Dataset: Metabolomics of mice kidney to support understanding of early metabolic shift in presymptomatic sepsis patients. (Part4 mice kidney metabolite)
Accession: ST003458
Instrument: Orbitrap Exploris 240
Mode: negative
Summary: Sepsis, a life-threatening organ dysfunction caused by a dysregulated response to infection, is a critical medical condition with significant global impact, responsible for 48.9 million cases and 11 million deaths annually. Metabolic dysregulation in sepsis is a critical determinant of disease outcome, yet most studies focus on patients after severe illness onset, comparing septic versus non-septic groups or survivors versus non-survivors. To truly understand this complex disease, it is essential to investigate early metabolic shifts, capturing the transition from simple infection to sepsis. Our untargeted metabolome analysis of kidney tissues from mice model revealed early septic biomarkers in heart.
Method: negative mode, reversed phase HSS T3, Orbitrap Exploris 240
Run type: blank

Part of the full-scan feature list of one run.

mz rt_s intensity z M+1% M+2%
146.884 504 3.3e4 - - -
451.808 504 2.9e4 - - -
128.871 504 2.9e4 - - -
556.720 504 2.5e4 - - -
205.014 505 3.4e4 - - -
136.905 505 2.7e4 - - -
591.763 505 2.5e4 - - -
445.832 505 2.4e4 - - -
299.029 506 5.6e4 - - -
365.884 506 3.9e4 - - -
102.938 506 3.7e4 - - -
260.902 506 3.7e4 - - -
215.922 506 3.7e4 - - -
160.893 506 2.5e4 - - -
147.939 506 2.3e4 - - -
362.941 506 6.4e4 - - -
508.875 506 4.7e4 - - -
349.867 506 3.6e4 - - -
164.836 506 3.5e4 - - -
396.876 506 2.1e4 - - -
485.069 507 5.1e4 - - -
471.837 507 4.5e4 - - -
175.961 507 4.4e4 - - -
180.879 507 4.2e4 - - -
544.819 507 3.6e4 - - -
402.163 507 3.3e4 - - -
157.968 507 2.9e4 - - -
342.825 507 2.8e4 - - -
388.889 507 2.1e4 - - -
342.854 508 5.3e4 - - -
497.849 508 4.6e4 - - -
171.886 508 4.1e4 - - -
414.851 508 4.0e4 - - -
256.867 508 3.6e4 - - -
148.939 508 2.9e4 - - -
187.098 508 2.7e4 - - -
138.899 508 2.5e4 - - -
299.234 508 7.5e4 - - -
324.881 508 5.4e4 - - -
390.873 508 4.5e4 - - -
